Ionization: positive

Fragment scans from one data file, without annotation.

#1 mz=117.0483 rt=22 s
117.048 100

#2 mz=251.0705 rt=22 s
137.030 100

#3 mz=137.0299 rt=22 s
90.095 24
137.030 100

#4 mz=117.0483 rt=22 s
99.025 1
117.048 100

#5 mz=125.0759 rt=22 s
60.057 68
78.067 100
89.055 4
107.065 28
125.076 23

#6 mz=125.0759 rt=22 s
60.057 69
78.067 100
84.960 20
107.065 28
111.023 11
125.076 26

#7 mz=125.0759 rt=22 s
60.057 71
78.067 100
84.960 30
107.066 30
125.076 25

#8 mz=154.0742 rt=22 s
60.057 5
77.010 10
89.055 100
90.095 14
107.065 22
124.019 4
136.064 27
137.103 4
154.074 13

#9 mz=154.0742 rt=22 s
60.057 6
77.010 7
89.055 100
90.095 10
107.065 20
136.064 24
154.074 11

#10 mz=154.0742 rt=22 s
77.010 14
89.055 100
90.095 10
107.065 20
136.064 24
154.074 12

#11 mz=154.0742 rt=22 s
77.010 14
89.055 100
107.065 21
136.064 25

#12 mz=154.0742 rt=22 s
81.045 30
89.055 100
136.064 25

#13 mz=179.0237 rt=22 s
179.024 100
179.127 14

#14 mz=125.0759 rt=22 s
60.057 30
78.067 100
107.065 46
125.076 74

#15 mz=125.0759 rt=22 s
60.057 30
78.067 100
84.960 19
107.065 45
125.076 73

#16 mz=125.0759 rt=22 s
60.057 32
78.067 100
84.960 30
107.065 46
125.076 68

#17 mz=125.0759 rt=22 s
60.057 31
78.067 100
107.065 46
125.076 72

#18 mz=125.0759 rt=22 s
60.057 31
78.067 100
84.960 21
107.065 45
111.023 7
125.076 72

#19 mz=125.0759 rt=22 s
60.057 31
78.067 100
84.960 33
107.065 45
125.076 66

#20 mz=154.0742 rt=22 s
77.010 8
89.055 100
90.095 14
107.065 51
123.007 7
124.019 11
136.064 86
137.104 13
154.074 77

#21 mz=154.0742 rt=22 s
89.055 100
90.095 9
107.065 50
124.019 7
136.064 81
137.104 8
154.074 67

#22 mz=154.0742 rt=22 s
89.055 100
107.065 48
136.064 86
154.073 73

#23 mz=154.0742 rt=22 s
89.055 100
107.065 47
136.064 85
154.075 71

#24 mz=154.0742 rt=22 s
89.055 100
107.065 48
136.064 88
154.074 72

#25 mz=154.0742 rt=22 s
77.010 7
89.055 100
90.095 12
107.065 51
123.007 5
124.018 9
136.064 86
137.104 11
154.074 75

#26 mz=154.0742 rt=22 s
89.055 100
90.095 10
107.065 51
136.064 87
137.104 10
154.074 80

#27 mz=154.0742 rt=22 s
89.055 100
107.065 48
136.064 80
154.074 68

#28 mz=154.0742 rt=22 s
89.055 100
107.065 48
136.064 80
154.074 69

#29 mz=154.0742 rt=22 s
89.055 100
107.065 44
136.064 80
154.074 66

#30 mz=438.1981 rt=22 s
122.084 17
125.076 5
141.047 39
154.074 7
202.180 100
203.086 10
203.183 9
250.099 21
364.140 12
376.142 5
377.145 41

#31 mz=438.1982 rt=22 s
211.089 100
250.099 96

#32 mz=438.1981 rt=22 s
211.088 100
250.099 95

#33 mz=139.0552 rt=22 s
48.029 17
77.027 100
92.046 98
92.059 26
121.045 43
139.055 61

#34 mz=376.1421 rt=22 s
190.059 2
191.062 5
208.069 5
209.073 14
376.142 100

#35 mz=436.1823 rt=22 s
209.073 23
250.099 100

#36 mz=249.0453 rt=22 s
77.027 18
124.019 38
126.034 22
155.991 64
202.037 11
232.089 7
249.045 100

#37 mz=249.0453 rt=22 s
124.019 38
155.991 60
249.045 100

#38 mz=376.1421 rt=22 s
191.062 6
208.069 7
209.073 19
376.142 100

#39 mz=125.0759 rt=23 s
60.057 31
78.067 100
107.065 45
125.076 69

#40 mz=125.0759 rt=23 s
60.057 28
78.067 100
84.960 35
107.065 45
125.076 67
